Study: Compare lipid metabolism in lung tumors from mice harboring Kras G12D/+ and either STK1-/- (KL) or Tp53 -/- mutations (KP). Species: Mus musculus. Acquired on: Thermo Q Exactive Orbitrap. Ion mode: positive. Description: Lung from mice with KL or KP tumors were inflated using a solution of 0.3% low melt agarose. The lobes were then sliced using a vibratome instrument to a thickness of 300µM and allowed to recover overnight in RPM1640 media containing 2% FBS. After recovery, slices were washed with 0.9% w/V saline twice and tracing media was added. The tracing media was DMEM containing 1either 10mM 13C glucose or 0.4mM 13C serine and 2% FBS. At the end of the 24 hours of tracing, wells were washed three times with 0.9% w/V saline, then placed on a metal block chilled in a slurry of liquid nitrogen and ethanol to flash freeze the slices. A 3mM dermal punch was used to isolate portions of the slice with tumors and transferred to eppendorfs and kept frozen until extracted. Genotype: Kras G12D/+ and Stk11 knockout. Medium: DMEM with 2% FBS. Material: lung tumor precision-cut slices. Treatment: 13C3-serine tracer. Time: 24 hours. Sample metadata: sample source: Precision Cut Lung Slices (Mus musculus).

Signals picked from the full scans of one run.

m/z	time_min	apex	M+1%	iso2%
1438.156	12.48	2.9e7	81	-
547.472	12.48	1.7e7	36	10
1507.185	12.48	1.7e7	47	17
811.658	12.49	7.9e6	-	-
1480.165	12.49	7.7e6	76	-
656.525	12.50	1.1e7	46	-
720.589	12.51	7.8e8	44	11
1440.170	12.51	2.5e7	67	29
1454.151	12.51	1.3e7	72	36
742.572	12.51	9.5e6	42	-
836.616	12.52	9.0e7	52	15
794.569	12.52	4.4e7	53	22
775.604	12.53	1.8e7	27	5
737.585	12.53	1.4e7	37	9
779.632	12.54	6.7e7	47	13
730.540	12.54	2.0e7	52	-
774.601	12.56	3.8e7	-	-
550.628	12.56	1.7e7	40	8
820.621	12.56	7.5e6	-	-
702.543	12.57	1.5e8	44	9
744.590	12.57	9.9e7	46	-
829.648	12.57	2.5e7	50	15
794.605	12.58	4.7e7	48	-
706.540	12.61	4.8e7	49	12
608.525	12.61	3.1e7	39	7
573.488	12.61	1.4e7	41	7
746.606	12.62	2.6e8	47	11
704.559	12.63	2.7e7	44	11
770.570	12.64	2.9e7	48	21
663.454	12.65	1.8e8	46	10
812.616	12.65	1.5e8	51	14
818.605	12.65	2.1e7	51	-
680.480	12.65	2.0e7	40	10
776.558	12.65	1.5e8	52	-
796.621	12.65	8.0e7	50	13
759.637	12.65	7.6e7	47	15
754.570	12.65	2.8e7	51	16
682.540	12.67	7.9e7	48	12
548.540	12.67	9.1e6	44	17
632.525	12.68	1.9e7	38	9
566.551	12.68	7.7e6	43	15
762.600	12.71	9.5e8	48	12
784.583	12.71	1.4e7	52	-
824.616	12.71	8.4e6	41	13
1524.194	12.72	2.8e7	97	46
794.709	12.72	2.5e7	53	14
752.559	12.72	1.8e8	48	-
820.621	12.72	2.4e7	50	-
1514.152	12.72	1.0e7	98	53
800.616	12.73	9.3e6	59	16
770.605	12.75	1.2e7	48	-
558.509	12.76	8.0e7	37	6
658.540	12.76	5.6e7	43	11
728.559	12.76	3.3e7	43	10
641.514	12.76	9.4e6	39	10
523.472	12.77	2.0e8	37	7
599.610	12.77	1.0e7	38	9
581.599	12.77	9.0e6	38	14
541.483	12.77	8.2e6	33	8
846.754	12.78	7.1e7	60	18
822.637	12.78	1.2e7	-	-
755.579	12.79	1.2e7	30	6
785.653	12.80	1.1e8	49	13
634.540	12.80	6.2e7	42	9
697.365	12.80	6.1e7	32	4
757.708	12.80	8.9e6	-	-
1550.210	12.80	7.6e6	82	46
746.570	12.81	9.3e7	48	19
778.575	12.81	3.8e7	52	-
617.514	12.81	1.2e7	42	11
772.621	12.82	2.0e7	49	12
788.616	12.83	5.2e8	48	13
1576.226	12.83	1.0e7	108	57
796.585	12.86	4.6e7	51	29
1599.278	12.86	1.0e7	97	56
838.632	12.87	6.8e7	54	14
708.556	12.87	8.4e6	54	13
811.669	12.88	1.1e9	53	17
833.650	12.89	1.9e7	53	15
549.488	12.91	2.1e8	39	8
584.525	12.91	1.6e8	39	8
761.653	12.91	1.9e7	49	32
568.566	12.91	1.3e7	55	-
567.498	12.91	1.2e7	37	7
589.480	12.91	1.0e7	36	7
570.573	12.92	1.1e7	35	5
972.735	12.93	1.2e7	60	26
831.695	12.95	1.2e7	54	17
658.540	12.97	4.1e8	46	11
641.514	12.97	4.8e7	47	11
623.503	12.97	2.4e7	46	9
616.530	12.98	1.1e8	44	9
663.495	12.98	2.8e7	44	9
621.485	12.98	1.3e7	39	-
920.770	12.99	1.6e8	66	-
870.754	12.99	3.6e7	59	-
970.786	12.99	2.8e7	67	24
787.669	12.99	2.7e7	49	35
773.653	12.99	1.2e7	53	15
923.783	12.99	8.5e6	-	-
814.632	13.01	5.2e7	47	13
922.777	13.02	3.7e7	-	-
800.672	13.03	2.2e7	27	-
758.221	13.03	1.7e7	61	42
776.616	13.04	7.6e6	46	15
634.540	13.06	3.2e8	44	10
617.514	13.06	7.6e7	41	9
599.503	13.06	5.0e7	42	-
639.495	13.06	3.3e7	41	7
837.684	13.06	1.2e7	50	-
746.606	13.09	2.9e7	49	9
610.541	13.10	6.0e8	41	9
684.556	13.10	1.3e8	46	10
644.597	13.10	1.6e7	47	12
689.511	13.10	1.3e7	41	11
864.648	13.10	1.2e7	56	16
626.587	13.10	1.2e7	42	14
537.488	13.10	1.2e7	36	10
667.529	13.10	1.0e7	49	12
822.637	13.10	9.8e6	47	-
642.545	13.10	8.3e6	47	12
615.495	13.11	6.0e7	42	-
593.514	13.11	2.4e7	43	9
575.503	13.12	3.2e8	42	9
799.669	13.12	4.2e7	-	-
840.648	13.14	1.4e7	51	18
815.691	13.15	6.8e7	33	8
748.621	13.15	2.6e7	46	12
565.567	13.15	1.6e7	41	7
730.574	13.17	2.3e7	46	11
690.618	13.19	1.6e7	49	15
660.556	13.20	1.6e8	47	10
780.590	13.20	4.9e7	52	11
643.529	13.20	2.9e7	46	11
625.519	13.20	1.4e7	46	10
665.511	13.20	1.4e7	48	11
618.546	13.20	1.9e7	40	10
824.652	13.21	3.5e7	54	-
603.572	13.23	1.3e7	41	8
568.535	13.24	1.6e7	39	8
784.666	13.24	1.4e7	51	33
901.725	13.24	9.0e6	58	21
563.503	13.24	7.4e6	32	-
636.556	13.25	1.8e8	43	9
616.530	13.25	2.0e7	38	-
619.529	13.25	1.3e7	43	10
641.511	13.25	1.3e7	46	-
601.519	13.26	7.1e7	42	9
804.590	13.26	1.7e7	48	-
774.637	13.27	1.5e7	42	11
809.650	13.27	1.5e7	41	-
787.669	13.29	5.3e8	51	17
810.682	13.29	1.9e7	47	27
686.571	13.29	1.5e7	43	12
771.638	13.30	8.3e6	48	16
1600.345	13.32	9.8e6	110	65
822.739	13.34	2.9e7	49	-
813.684	13.34	1.6e9	53	17
1626.361	13.34	3.4e7	102	58
835.666	13.37	3.5e7	53	14
790.632	13.38	8.8e6	48	14
627.641	13.41	1.7e7	52	11
609.630	13.41	1.6e7	40	11
866.663	13.41	1.1e7	-	-
896.770	13.44	2.3e8	64	22
901.725	13.44	9.6e6	63	20
551.503	13.46	7.8e8	39	7
586.540	13.46	3.9e8	39	8
591.495	13.46	4.0e7	35	7
569.514	13.46	3.2e7	35	9
1160.003	13.46	1.2e7	82	36
607.469	13.46	7.3e6	36	-
824.652	13.47	9.7e6	-	-
816.647	13.48	1.6e7	55	14
527.503	13.48	1.5e7	38	8
509.493	13.49	2.0e7	35	7
544.530	13.49	1.0e7	35	8
725.397	13.50	5.5e7	32	5
858.754	13.51	7.4e6	-	-
620.597	13.54	2.1e7	45	12
602.587	13.54	1.8e7	43	11
974.750	13.54	1.3e7	68	25
839.700	13.56	3.7e7	58	19
625.519	13.57	5.5e7	49	-
642.546	13.58	2.3e8	46	-
647.500	13.58	1.8e7	46	-
832.240	13.58	1.1e7	71	60
612.556	13.61	2.9e8	41	9
789.684	13.61	7.4e7	62	49
617.511	13.61	2.4e7	35	8
668.595	13.61	1.8e7	46	16
595.530	13.61	1.7e7	44	10
577.519	13.62	3.0e8	40	9
646.613	13.62	1.3e8	49	16
628.602	13.62	9.3e7	52	17
662.571	13.62	2.5e7	44	11
535.508	13.65	1.2e7	38	11
842.663	13.65	1.1e7	56	18
570.546	13.66	1.0e7	49	8
553.519	13.66	9.8e6	42	11
815.699	13.67	2.4e8	63	43
801.684	13.67	1.0e8	48	15
686.571	13.68	6.9e7	48	12
623.501	13.68	8.5e6	39	7
618.545	13.69	1.5e8	43	8
601.519	13.69	7.0e7	45	-
665.490	13.70	1.4e7	49	9
837.682	13.70	1.2e7	-	-
644.561	13.71	1.1e9	45	11
627.535	13.71	3.0e8	45	10
649.516	13.71	1.1e8	42	9
609.524	13.71	3.2e7	46	12
655.602	13.74	1.6e7	40	14
740.676	13.75	2.6e7	53	15
827.700	13.75	1.5e7	48	14
666.639	13.75	1.1e7	43	12
579.535	13.77	1.6e7	-	-
594.546	13.78	2.5e7	39	7
946.786	13.79	5.4e7	66	23
662.572	13.80	1.2e8	48	10
892.679	13.80	1.0e7	49	15
645.546	13.81	2.4e7	48	11
667.527	13.81	1.5e7	44	9
872.770	13.83	3.5e8	61	19
877.725	13.83	2.1e7	66	-
620.561	13.84	1.5e8	43	9
625.517	13.84	2.4e7	42	-
603.535	13.85	1.3e8	42	9
611.540	13.85	1.4e7	44	12
585.524	13.85	1.1e7	38	11
670.577	13.86	1.5e7	50	12
834.754	13.87	1.6e7	60	20
868.680	13.87	1.0e7	61	23
638.572	13.88	1.1e8	45	9
643.527	13.88	1.1e7	41	-
596.561	13.90	5.6e7	41	8
796.739	13.90	5.3e7	52	15
881.827	13.90	4.4e7	-	-
579.535	13.90	2.9e7	38	7
878.817	13.90	2.5e7	64	26
561.524	13.90	2.3e7	40	7
648.629	13.91	3.7e7	-	-
650.635	13.91	3.3e7	39	7
649.632	13.91	2.6e7	-	-
882.830	13.93	2.5e7	34	-
931.843	13.94	8.8e6	-	-
688.587	13.95	2.3e7	46	11
593.598	13.95	1.4e7	37	-
812.698	13.97	5.2e7	49	26
794.687	13.97	1.3e7	54	32
834.679	13.97	9.4e6	57	29
646.577	13.98	3.9e8	45	11
629.550	13.98	1.6e8	42	9
651.532	13.98	5.0e7	42	9
716.634	13.98	1.9e7	51	-
611.540	13.98	1.7e7	39	10
773.653	13.98	8.2e6	52	19
664.587	13.98	7.3e6	-	-
631.603	13.99	1.5e7	38	9
803.701	14.01	1.1e7	66	31
681.618	14.02	7.8e6	44	11
837.681	14.05	4.3e7	53	16
815.700	14.06	1.4e9	53	17
1630.393	14.06	2.3e7	109	62
604.603	14.14	7.1e7	44	23
622.613	14.15	7.6e7	46	24
842.719	14.16	1.4e7	-	-
664.587	14.16	1.2e7	46	-
906.259	14.17	1.0e7	74	60
922.786	14.18	1.1e8	63	19
555.535	14.18	5.0e7	35	8
537.524	14.18	4.6e7	38	8
655.672	14.18	3.5e7	40	10
637.662	14.19	2.4e7	45	10
570.545	14.21	1.2e7	40	10
553.519	14.21	8.8e6	38	-
648.629	14.22	2.6e8	48	18
630.618	14.22	1.9e8	49	18
670.610	14.22	2.2e7	45	19
766.692	14.25	3.7e7	53	14
666.618	14.27	6.7e7	48	13
884.770	14.28	7.3e6	-	-
614.572	14.29	5.6e7	40	9
579.535	14.29	8.9e7	40	7
619.527	14.29	9.3e6	37	12
840.707	14.30	3.8e7	81	-
753.428	14.33	3.9e7	36	7
537.524	14.35	1.4e8	38	7
555.535	14.35	1.0e8	37	8
572.561	14.35	8.0e7	40	8
577.517	14.35	2.4e7	36	-
631.566	14.37	1.7e7	46	9
844.679	14.37	9.1e6	56	17
596.561	14.38	1.4e7	42	7
972.802	14.40	1.5e7	68	-
670.577	14.43	1.6e7	46	-
674.644	14.45	8.1e6	49	25
817.715	14.46	9.6e7	60	59
626.636	14.46	7.7e7	39	8
624.629	14.46	4.7e7	-	-
625.632	14.46	3.8e7	-	-
640.587	14.47	5.4e7	44	10
918.695	14.47	1.4e7	56	17
605.550	14.49	4.8e7	42	8
690.603	14.49	1.6e7	45	11
632.634	14.49	1.3e7	48	-
668.655	14.50	1.3e7	47	12
852.648	14.50	8.4e6	57	21
654.566	14.51	8.6e6	-	-
598.577	14.53	4.1e7	42	-
563.540	14.53	3.4e7	39	7
648.593	14.54	4.7e7	45	10
581.550	14.54	3.4e7	41	-
631.566	14.54	1.9e7	41	11
603.532	14.54	9.1e6	-	-
653.548	14.54	7.5e6	42	-
650.645	14.57	8.0e7	66	86
829.715	14.57	1.9e7	59	16
728.582	14.57	1.4e7	53	12
636.629	14.58	2.8e7	45	15
646.577	14.59	1.9e7	45	-
629.550	14.59	7.9e6	41	-
672.592	14.60	6.3e7	48	13
618.618	14.60	2.3e7	48	16
894.695	14.60	1.9e7	56	18
677.548	14.60	7.9e6	50	10
655.566	14.61	1.5e7	45	-
903.737	14.61	7.8e6	-	-
898.781	14.66	1.6e8	58	18
870.695	14.68	1.3e7	-	-
860.770	14.69	1.3e7	58	-
866.723	14.76	2.0e7	-	-
940.738	14.76	1.1e7	61	25
827.709	14.76	1.0e7	60	-
822.754	14.77	2.7e8	58	17
816.707	14.77	3.8e7	-	-
648.592	14.77	8.8e6	40	11
680.582	14.83	1.8e7	45	10
922.785	14.84	4.9e7	69	23
980.278	14.84	1.2e7	93	74
896.770	14.85	4.7e8	-	-
897.773	14.90	3.1e8	-	-
901.725	14.90	3.2e7	61	-
867.727	14.90	1.3e7	-	-
674.608	14.93	1.1e7	51	-
792.707	14.98	1.3e8	54	15
632.634	15.07	3.4e8	49	23
650.645	15.08	4.1e8	51	24
672.626	15.08	2.4e7	47	22
1300.282	15.09	1.4e7	96	69
1322.264	15.10	1.3e7	87	67
556.530	15.15	8.5e6	-	-
676.660	15.18	8.9e6	46	24
916.739	15.24	2.3e7	60	-
842.724	15.25	2.4e7	69	-
898.785	15.26	9.0e7	-	-
899.789	15.29	5.4e7	32	-
642.603	15.32	7.3e6	44	10
607.566	15.32	1.3e7	36	7
866.724	15.32	9.8e6	55	-
904.833	15.36	1.6e7	65	-
634.650	15.36	1.6e7	46	-
781.460	15.37	2.9e7	37	6
942.755	15.37	2.0e7	64	-
907.843	15.37	1.7e7	54	-
656.582	15.37	1.0e7	45	11
872.712	15.38	8.8e6	56	-
583.566	15.39	1.1e7	42	9
785.739	15.39	3.3e7	52	15
565.556	15.39	1.3e7	40	8
600.593	15.39	1.2e7	38	8
884.807	15.43	1.0e7	-	-
676.624	15.46	7.8e6	47	11
676.648	15.49	7.6e6	39	9
654.667	15.50	2.3e8	41	9
652.661	15.50	1.3e8	-	-
653.664	15.50	1.1e8	-	-
818.724	15.52	7.5e7	56	-
892.739	15.56	6.8e7	62	-
820.730	15.56	1.3e7	-	-
692.634	15.58	1.8e7	52	13
682.598	15.61	9.5e6	41	10
1054.297	15.62	1.2e7	91	85
972.802	15.63	1.7e7	71	-
742.650	15.63	9.9e6	57	-
948.801	15.64	2.4e7	73	25
664.660	15.66	8.1e6	60	19
872.771	15.67	5.1e8	61	19
877.725	15.67	2.8e7	61	19
928.743	15.67	7.9e6	29	-
997.805	15.67	7.7e6	-	-
922.786	15.71	1.7e8	65	-
996.802	15.71	1.1e7	-	-
924.794	15.74	5.0e7	-	-
942.754	15.80	2.1e7	-	-
928.833	15.80	1.8e7	66	-
927.741	15.80	1.2e7	-	-
943.758	15.83	1.4e7	-	-
750.712	15.87	9.2e6	-	-
896.755	15.97	9.8e6	-	-
